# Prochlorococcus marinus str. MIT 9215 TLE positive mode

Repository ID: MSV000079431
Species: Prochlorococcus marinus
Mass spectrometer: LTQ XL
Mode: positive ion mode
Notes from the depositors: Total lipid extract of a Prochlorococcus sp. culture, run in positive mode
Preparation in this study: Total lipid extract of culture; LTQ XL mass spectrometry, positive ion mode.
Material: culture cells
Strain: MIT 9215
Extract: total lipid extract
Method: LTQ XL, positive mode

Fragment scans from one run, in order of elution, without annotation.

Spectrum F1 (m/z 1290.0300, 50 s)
# Large, > 15 %
766.170	946.074	958.156	977.987	1057.914	1078.027	1157.945	1177.962	1178.956	1270.089

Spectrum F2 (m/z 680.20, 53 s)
# Large, > 15 %
619.483	623.500	647.517	660.660	661.483	662.436	663.341
# Small, ≤ 15 %
491.414	620.430	622.885

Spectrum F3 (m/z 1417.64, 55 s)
# Large, > 15 %
1221.363	1297.990	1327.448	1358.391	1376.972	1379.335	1380.852	1383.205	1397.938	1399.403

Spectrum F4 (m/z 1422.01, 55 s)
# Large, > 15 %
977.982	1078.035	1090.015	1177.919	1189.996	1191.062	1289.960	1291.041
# Small, ≤ 15 %
878.028	979.018

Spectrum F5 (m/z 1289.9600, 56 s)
# Large, > 15 %
1289.959
# Small, ≤ 15 %
846.131	957.967	965.946	1058.134	1078.055	1157.945	1178.083	1179.081	1269.945

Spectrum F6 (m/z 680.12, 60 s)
# Large, > 15 %
619.612	623.448	647.545	660.699	661.556	662.473
# Small, ≤ 15 %
490.507	605.440	621.608	663.534

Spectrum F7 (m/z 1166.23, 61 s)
# Large, > 15 %
773.829	774.677	1129.772	1130.788	1133.399	1138.073	1146.490	1147.580	1148.412	1149.269

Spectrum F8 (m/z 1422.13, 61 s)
# Large, > 15 %
977.956	1077.953	1090.036	1178.064	1190.027	1191.026	1289.964	1290.973
# Small, ≤ 15 %
866.019	1091.085

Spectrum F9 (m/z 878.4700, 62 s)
# Large, > 15 %
577.587	578.608	579.620	603.555	604.594
# Small, ≤ 15 %
575.561	576.730	605.590	859.799	860.726

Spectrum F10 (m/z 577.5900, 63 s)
# Large, > 15 %
239.204	247.313	265.261	266.239	313.295	321.314	341.346
# Small, ≤ 15 %
293.296	503.698	521.477

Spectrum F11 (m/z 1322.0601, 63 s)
# Large, > 15 %
878.006	977.986	989.994	1077.938	1089.998	1189.974	1190.959
# Small, ≤ 15 %
979.077	1078.990	1090.971

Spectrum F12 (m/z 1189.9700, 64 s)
# Large, > 15 %
745.948	846.132	857.896	865.957	958.031	967.212	1058.017	1059.073	1077.989	1169.952

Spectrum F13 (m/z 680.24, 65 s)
# Large, > 15 %
619.369	623.385	660.767	661.479	662.520
# Small, ≤ 15 %
423.221	505.501	605.392	620.495	678.636

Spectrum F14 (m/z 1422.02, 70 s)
# Large, > 15 %
1090.023	1190.018	1289.951	1422.009
# Small, ≤ 15 %
977.939	1077.966	1091.056	1177.944	1191.011	1290.961

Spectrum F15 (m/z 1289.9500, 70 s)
# Large, > 15 %
1289.960
# Small, ≤ 15 %
866.085	958.069	966.030	1057.928	1078.071	1157.964	1159.128	1178.085	1269.937

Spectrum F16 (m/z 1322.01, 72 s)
# Large, > 15 %
878.010	977.998	990.051	1078.018	1090.030	1189.947	1190.989
# Small, ≤ 15 %
979.064	1078.970	1091.008

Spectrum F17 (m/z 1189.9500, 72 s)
# Large, > 15 %
746.021	845.999	858.053	958.080	978.059	1057.923	1078.000	1079.106	1099.061	1169.899

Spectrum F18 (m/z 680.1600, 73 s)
# Large, > 15 %
623.459	660.677	661.469	662.466
# Small, ≤ 15 %
491.444	505.420	619.467	647.513	663.336	678.495

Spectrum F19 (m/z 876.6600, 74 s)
# Large, > 15 %
575.541	576.654	577.572	578.573	601.567	602.611	603.588	857.783	858.810
# Small, ≤ 15 %
579.663

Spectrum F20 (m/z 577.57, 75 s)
# Large, > 15 %
163.172	178.906	239.108	245.179	265.183	312.799	322.293	341.260
# Small, ≤ 15 %
263.077	297.325

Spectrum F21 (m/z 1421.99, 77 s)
# Large, > 15 %
1090.036	1189.996	1289.983	1421.975
# Small, ≤ 15 %
977.993	1078.019	1091.016	1177.920	1190.975	1290.980

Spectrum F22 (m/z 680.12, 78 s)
# Large, > 15 %
423.372	491.429	619.539	623.381	660.751	661.498	662.523
# Small, ≤ 15 %
505.460	618.626	663.555

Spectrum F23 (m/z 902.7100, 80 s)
# Large, > 15 %
601.633	602.596	603.536	883.766	884.789
# Small, ≤ 15 %
599.534	600.922	604.628	605.623	885.764

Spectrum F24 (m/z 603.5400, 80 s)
# Large, > 15 %
247.231	265.253	321.314	339.313	546.335
# Small, ≤ 15 %
319.286	405.471	510.619	528.556	529.592

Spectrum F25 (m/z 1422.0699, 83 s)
# Large, > 15 %
977.972	1077.988	1090.041	1091.063	1178.036	1190.021	1191.007	1289.940	1290.970
# Small, ≤ 15 %
978.984

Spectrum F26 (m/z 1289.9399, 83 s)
# Large, > 15 %
845.981	865.950	945.998	957.971	1058.089	1158.042	1177.880	1179.069	1270.013	1271.036

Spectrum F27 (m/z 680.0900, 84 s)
# Large, > 15 %
619.208	623.356	660.520	661.492	662.522
# Small, ≤ 15 %
505.484	605.340	620.541	622.679	643.262

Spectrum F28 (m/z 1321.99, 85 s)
# Large, > 15 %
990.017	1090.035	1189.981	1321.982
# Small, ≤ 15 %
877.978	978.032	1078.000	1078.980	1091.037	1190.983

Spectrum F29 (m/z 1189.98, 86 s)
# Large, > 15 %
1189.990
# Small, ≤ 15 %
766.000	846.065	857.998	866.018	958.050	1057.974	1078.126	1079.055	1170.083

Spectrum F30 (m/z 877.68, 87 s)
# Large, > 15 %
575.506	577.596	579.550	603.602
# Small, ≤ 15 %
576.569	578.577	602.571	604.607	858.751	859.667
